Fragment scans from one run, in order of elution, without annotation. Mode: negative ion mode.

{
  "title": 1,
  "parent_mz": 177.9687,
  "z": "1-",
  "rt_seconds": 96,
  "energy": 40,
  "Mz": [59.0140],
  "height": [100]
}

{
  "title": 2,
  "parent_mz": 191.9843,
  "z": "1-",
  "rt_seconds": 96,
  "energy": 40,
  "Mz": [59.0141, 107.9267],
  "height": [100, 7]
}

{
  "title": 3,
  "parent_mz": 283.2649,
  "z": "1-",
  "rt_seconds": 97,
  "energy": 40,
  "Mz": [283.2649, 70.8154],
  "height": [100, 1]
}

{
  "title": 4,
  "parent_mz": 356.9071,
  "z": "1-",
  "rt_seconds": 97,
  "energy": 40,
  "Mz": [302.2899, 59.0139, 172.9521, 149.1247, 65.8925],
  "height": [100, 50, 49, 39, 33]
}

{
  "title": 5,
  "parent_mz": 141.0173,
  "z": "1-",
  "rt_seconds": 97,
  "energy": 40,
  "Mz": [59.0140],
  "height": [100]
}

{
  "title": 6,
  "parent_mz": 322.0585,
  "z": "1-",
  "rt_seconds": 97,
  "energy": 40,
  "Mz": [262.0374, 108.7331, 52.1940, 83.0581, 276.3965, 51.1863, 129.8979, 133.1927],
  "height": [100, 32, 30, 29, 29, 28, 28, 27]
}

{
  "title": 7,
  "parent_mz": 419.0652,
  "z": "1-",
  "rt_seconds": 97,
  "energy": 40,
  "Mz": [419.0658, 145.0144, 59.0137, 67.0981, 314.9309, 86.9447, 68.0794, 126.0197, 160.8477],
  "height": [100, 91, 68, 50, 44, 43, 43, 42, 42]
}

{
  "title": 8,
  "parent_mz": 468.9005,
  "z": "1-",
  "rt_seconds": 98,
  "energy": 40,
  "Mz": [114.6072, 73.7633, 181.3503, 103.8053, 51.0960],
  "height": [100, 99, 99, 94, 81]
}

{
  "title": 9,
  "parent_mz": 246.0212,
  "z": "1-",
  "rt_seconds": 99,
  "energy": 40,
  "Mz": [203.9740, 148.0439, 59.0140, 158.9388, 116.9290],
  "height": [100, 71, 52, 32, 30]
}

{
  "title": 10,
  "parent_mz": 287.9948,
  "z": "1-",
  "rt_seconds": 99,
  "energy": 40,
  "Mz": [59.0140, 111.0204, 110.6072, 139.4815, 142.4924, 74.6120, 58.9071],
  "height": [100, 44, 10, 9, 9, 8, 8]
}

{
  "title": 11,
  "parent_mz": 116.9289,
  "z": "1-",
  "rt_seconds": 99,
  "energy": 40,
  "Mz": [116.9289, 99.9261, 100.9263],
  "height": [100, 35, 3]
}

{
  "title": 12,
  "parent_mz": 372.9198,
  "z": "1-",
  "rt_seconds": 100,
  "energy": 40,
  "Mz": [59.0140, 329.5799, 236.9764, 87.8594, 273.5806, 130.4322, 67.5412, 62.8517],
  "height": [100, 23, 22, 21, 19, 18, 17, 17]
}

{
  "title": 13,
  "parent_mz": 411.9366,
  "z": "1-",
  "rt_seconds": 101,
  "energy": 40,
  "Mz": [59.0141, 235.9743, 234.9751, 349.3102, 88.9848, 114.1347, 323.2288, 409.9402, 71.0326, 93.0361],
  "height": [100, 57, 23, 13, 13, 12, 11, 11, 10, 10]
}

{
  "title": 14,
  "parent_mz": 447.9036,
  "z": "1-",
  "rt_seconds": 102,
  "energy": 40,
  "Mz": [302.2980, 101.1383, 208.7803, 334.3892, 52.9780, 100.8670, 51.9229],
  "height": [100, 38, 37, 35, 35, 34, 34]
}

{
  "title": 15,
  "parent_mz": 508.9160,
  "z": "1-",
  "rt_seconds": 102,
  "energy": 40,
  "Mz": [128.3501, 279.6336, 436.2465, 91.1698, 160.3708, 303.1974, 144.3897, 57.1447, 324.1963, 51.8694],
  "height": [100, 98, 96, 95, 93, 88, 88, 79, 78, 73]
}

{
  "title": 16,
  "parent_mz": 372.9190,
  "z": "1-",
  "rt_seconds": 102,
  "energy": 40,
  "Mz": [59.0140, 236.9738, 170.8276, 211.7529, 219.0352, 357.6561, 80.9720],
  "height": [100, 27, 16, 16, 16, 16, 14]
}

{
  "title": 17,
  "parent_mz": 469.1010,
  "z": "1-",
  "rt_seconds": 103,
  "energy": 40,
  "Mz": [86.1799, 125.7260, 221.5026, 77.2479, 103.0787, 75.0248],
  "height": [100, 98, 94, 88, 87, 81]
}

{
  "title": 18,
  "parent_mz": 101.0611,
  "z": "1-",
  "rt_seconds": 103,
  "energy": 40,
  "Mz": [101.0611, 99.9262, 100.9263, 100.9340],
  "height": [100, 82, 40, 28]
}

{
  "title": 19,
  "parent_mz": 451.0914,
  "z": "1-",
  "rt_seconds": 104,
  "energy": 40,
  "Mz": [451.0888, 168.2520, 116.3741, 82.6562, 97.0082, 57.1720, 65.6012],
  "height": [100, 39, 37, 35, 34, 34, 32]
}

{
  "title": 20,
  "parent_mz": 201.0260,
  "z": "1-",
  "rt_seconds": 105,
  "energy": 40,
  "Mz": [59.0140, 201.0259, 158.8938, 157.0372, 159.8946, 99.9262],
  "height": [100, 13, 7, 6, 4, 4]
}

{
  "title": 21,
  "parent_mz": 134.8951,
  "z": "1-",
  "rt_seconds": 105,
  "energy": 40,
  "Mz": [134.8949, 99.9256, 64.9765],
  "height": [100, 7, 5]
}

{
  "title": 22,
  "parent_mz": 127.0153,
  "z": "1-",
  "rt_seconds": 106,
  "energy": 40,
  "Mz": [103.4690, 75.4802, 79.6095, 81.3190, 53.9905, 89.6926, 88.9304],
  "height": [100, 98, 97, 96, 94, 94, 92]
}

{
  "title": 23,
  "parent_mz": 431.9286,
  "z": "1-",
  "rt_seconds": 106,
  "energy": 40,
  "Mz": [59.0140, 149.1132, 297.9706, 162.9845, 67.9902],
  "height": [100, 93, 87, 84, 80]
}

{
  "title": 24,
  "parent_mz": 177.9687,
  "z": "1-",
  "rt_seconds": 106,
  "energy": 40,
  "Mz": [59.0140],
  "height": [100]
}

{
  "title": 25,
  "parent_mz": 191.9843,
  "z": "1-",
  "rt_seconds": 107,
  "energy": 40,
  "Mz": [59.0140, 107.9263],
  "height": [100, 7]
}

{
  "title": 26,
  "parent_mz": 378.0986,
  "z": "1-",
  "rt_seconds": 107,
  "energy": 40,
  "Mz": [86.0449, 59.0140, 219.9638, 164.0506, 66.0668, 66.8879],
  "height": [100, 94, 85, 82, 79, 76]
}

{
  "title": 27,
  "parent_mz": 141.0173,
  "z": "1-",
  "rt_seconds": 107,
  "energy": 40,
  "Mz": [59.0141, 53.9872, 105.8529],
  "height": [100, 5, 5]
}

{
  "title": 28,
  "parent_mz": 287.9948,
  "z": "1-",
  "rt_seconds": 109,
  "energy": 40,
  "Mz": [59.0140, 111.0202, 50.7434, 92.2369, 86.9891],
  "height": [100, 13, 8, 8, 7]
}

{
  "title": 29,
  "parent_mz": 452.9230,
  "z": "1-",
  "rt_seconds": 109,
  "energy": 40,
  "Mz": [207.9699, 67.0098, 59.0137, 197.1408, 133.1665],
  "height": [100, 85, 80, 79, 75]
}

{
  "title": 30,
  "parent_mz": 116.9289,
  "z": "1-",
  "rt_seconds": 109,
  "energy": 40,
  "Mz": [116.9288, 99.9261, 100.9263],
  "height": [100, 33, 2]
}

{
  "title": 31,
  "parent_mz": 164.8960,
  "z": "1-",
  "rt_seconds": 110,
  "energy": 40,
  "Mz": [164.8961, 147.8935, 118.9246, 145.9426],
  "height": [100, 9, 7, 5]
}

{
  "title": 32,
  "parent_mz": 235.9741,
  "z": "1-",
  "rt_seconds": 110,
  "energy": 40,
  "Mz": [59.0140, 191.9845, 235.9741],
  "height": [100, 8, 5]
}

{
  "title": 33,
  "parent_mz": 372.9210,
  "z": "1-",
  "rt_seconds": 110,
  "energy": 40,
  "Mz": [59.0140, 236.9747, 193.9624, 295.2664, 92.8613, 223.8542],
  "height": [100, 25, 21, 19, 17, 16]
}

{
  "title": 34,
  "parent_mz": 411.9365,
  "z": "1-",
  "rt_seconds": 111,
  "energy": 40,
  "Mz": [59.0140, 235.9741, 234.9772, 302.2923, 197.1517, 99.9273, 214.9253],
  "height": [100, 58, 24, 15, 14, 13, 11]
}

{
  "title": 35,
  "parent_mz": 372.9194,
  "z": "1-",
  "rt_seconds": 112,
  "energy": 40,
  "Mz": [59.0140, 174.9342, 193.9645, 236.9717, 186.0387, 280.2444, 81.9423, 73.0735, 142.9573],
  "height": [100, 21, 21, 19, 16, 16, 16, 16, 15]
}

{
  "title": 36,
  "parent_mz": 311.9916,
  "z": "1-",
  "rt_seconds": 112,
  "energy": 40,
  "Mz": [135.0315, 251.9723, 302.2840, 224.9461, 207.9822, 100.0289, 51.9895, 181.0526],
  "height": [100, 51, 40, 36, 32, 26, 26, 25]
}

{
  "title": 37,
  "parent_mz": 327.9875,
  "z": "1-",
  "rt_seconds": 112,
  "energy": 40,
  "Mz": [327.9878, 151.0266, 218.9625, 302.2808, 234.9548, 177.9186, 284.9815, 158.9049, 138.8245],
  "height": [100, 88, 23, 22, 20, 18, 16, 15, 15]
}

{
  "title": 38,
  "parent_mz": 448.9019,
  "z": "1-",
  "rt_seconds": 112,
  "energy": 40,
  "Mz": [50.7443, 191.4553, 395.9287, 102.4856],
  "height": [100, 98, 97, 95]
}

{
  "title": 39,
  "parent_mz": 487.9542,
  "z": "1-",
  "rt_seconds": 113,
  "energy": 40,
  "Mz": [380.3440, 61.2235, 100.7518, 161.5244],
  "height": [100, 94, 89, 77]
}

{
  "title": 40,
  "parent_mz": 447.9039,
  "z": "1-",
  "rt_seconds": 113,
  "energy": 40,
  "Mz": [142.4146, 176.5241, 63.3074, 50.9664, 88.8658],
  "height": [100, 98, 86, 81, 79]
}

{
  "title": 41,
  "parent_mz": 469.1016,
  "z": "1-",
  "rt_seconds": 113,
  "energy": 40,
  "Mz": [112.9885, 272.6110],
  "height": [100, 54]
}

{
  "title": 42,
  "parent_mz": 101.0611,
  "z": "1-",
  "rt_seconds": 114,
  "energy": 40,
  "Mz": [101.0610, 57.0346],
  "height": [100, 4]
}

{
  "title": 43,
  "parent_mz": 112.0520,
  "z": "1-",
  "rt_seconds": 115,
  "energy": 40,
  "Mz": [112.0520, 110.0367, 88.9564, 56.5264, 51.5638],
  "height": [100, 2, 2, 2, 2]
}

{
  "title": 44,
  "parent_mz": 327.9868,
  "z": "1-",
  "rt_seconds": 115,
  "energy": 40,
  "Mz": [151.0266, 327.9881, 234.9556, 108.0207, 284.9806, 302.3045, 92.0259, 133.0159],
  "height": [100, 38, 14, 13, 7, 6, 5, 4]
}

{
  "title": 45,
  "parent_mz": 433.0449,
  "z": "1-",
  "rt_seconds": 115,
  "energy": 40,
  "Mz": [373.0255, 147.8614, 59.7911, 52.2680],
  "height": [100, 60, 52, 50]
}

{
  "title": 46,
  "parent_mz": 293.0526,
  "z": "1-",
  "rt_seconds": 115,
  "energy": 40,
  "Mz": [135.0318, 92.0256, 232.9989, 247.8573],
  "height": [100, 19, 10, 9]
}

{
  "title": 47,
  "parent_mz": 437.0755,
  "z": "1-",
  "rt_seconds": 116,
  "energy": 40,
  "Mz": [302.3006, 418.2967, 78.0478, 101.7271, 56.4421],
  "height": [100, 63, 58, 54, 49]
}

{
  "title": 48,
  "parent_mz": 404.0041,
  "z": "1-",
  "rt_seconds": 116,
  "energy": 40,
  "Mz": [98.2366, 134.6519, 62.1235, 202.2843, 225.7651, 109.1111, 66.0605],
  "height": [100, 97, 90, 90, 86, 82, 79]
}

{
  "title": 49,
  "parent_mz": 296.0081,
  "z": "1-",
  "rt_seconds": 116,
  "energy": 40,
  "Mz": [119.0505, 115.9281, 73.1029, 90.9336],
  "height": [100, 50, 47, 43]
}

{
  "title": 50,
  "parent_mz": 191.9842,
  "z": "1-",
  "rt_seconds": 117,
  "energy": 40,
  "Mz": [59.0140, 107.9268],
  "height": [100, 8]
}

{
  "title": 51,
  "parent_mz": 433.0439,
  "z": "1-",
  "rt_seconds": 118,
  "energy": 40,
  "Mz": [135.0320, 167.3183, 250.3344, 156.2380, 81.4731, 69.4620, 73.3026, 53.4457, 78.3685, 80.9667],
  "height": [100, 76, 68, 62, 61, 57, 56, 56, 56, 53]
}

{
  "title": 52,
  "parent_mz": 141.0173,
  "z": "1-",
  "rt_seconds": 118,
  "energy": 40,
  "Mz": [59.0140, 78.3921, 72.8013, 65.5374],
  "height": [100, 9, 9, 9]
}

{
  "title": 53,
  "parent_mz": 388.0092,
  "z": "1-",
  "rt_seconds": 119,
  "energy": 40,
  "Mz": [60.4594, 57.3777, 65.4214, 204.2753, 100.4881, 56.8518],
  "height": [100, 96, 86, 84, 84, 79]
}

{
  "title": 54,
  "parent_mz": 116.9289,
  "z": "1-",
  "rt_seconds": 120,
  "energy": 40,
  "Mz": [116.9289, 99.9262, 100.9261],
  "height": [100, 33, 2]
}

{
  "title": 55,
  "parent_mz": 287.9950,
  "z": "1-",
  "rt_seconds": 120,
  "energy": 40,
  "Mz": [59.0140, 88.1371, 62.1961, 225.2297, 181.3478, 65.8443, 101.8672],
  "height": [100, 9, 9, 9, 8, 8, 8]
}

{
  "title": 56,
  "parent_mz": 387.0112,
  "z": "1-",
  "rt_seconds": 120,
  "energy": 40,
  "Mz": [116.9286, 231.0965, 101.1334, 125.7998, 110.3205, 119.2853, 93.4249],
  "height": [100, 29, 28, 27, 24, 24, 23]
}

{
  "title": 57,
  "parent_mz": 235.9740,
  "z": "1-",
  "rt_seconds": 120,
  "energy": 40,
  "Mz": [59.0140, 191.9844, 235.9755],
  "height": [100, 7, 4]
}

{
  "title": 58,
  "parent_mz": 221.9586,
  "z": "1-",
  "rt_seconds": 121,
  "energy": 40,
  "Mz": [59.0141, 177.9686, 149.1211, 54.2066],
  "height": [100, 50, 7, 7]
}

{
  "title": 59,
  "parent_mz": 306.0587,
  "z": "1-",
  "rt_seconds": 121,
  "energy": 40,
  "Mz": [302.2869, 228.5568, 87.6592],
  "height": [100, 52, 51]
}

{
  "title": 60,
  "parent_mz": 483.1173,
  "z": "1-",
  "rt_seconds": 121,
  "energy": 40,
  "Mz": [145.0147, 237.2603, 167.2089, 210.8143, 52.9656, 109.0487],
  "height": [100, 65, 63, 59, 54, 54]
}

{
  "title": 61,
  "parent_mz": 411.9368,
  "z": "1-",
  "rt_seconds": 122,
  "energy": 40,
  "Mz": [59.0139, 235.9749, 234.9747, 302.2841, 156.2053, 61.0474],
  "height": [100, 58, 22, 13, 13, 12]
}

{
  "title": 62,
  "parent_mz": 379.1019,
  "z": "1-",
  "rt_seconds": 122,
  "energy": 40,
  "Mz": [75.2124, 156.2693, 120.4066, 106.9304, 54.6587],
  "height": [100, 87, 86, 84, 80]
}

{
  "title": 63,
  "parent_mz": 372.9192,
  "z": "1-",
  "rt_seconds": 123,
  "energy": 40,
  "Mz": [59.0140, 193.9642, 364.4460, 70.8938, 174.9337],
  "height": [100, 26, 17, 17, 17]
}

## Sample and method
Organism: Mus musculus
Instrument: Thermo Q Exactive HF hybrid Orbitrap
Study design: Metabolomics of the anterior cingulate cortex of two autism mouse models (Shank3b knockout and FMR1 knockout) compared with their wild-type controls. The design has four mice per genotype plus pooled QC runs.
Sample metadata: material: anterior cingulate cortex; genotype: wild type; strain: C57 (wild-type control for Shank3b); sample source: Anterior Cingulate Cortex; treatment: WT
Study: Metabolic analysis of Anterior Cingulate Cortex in two Autism Spectrum Disorder mouse models
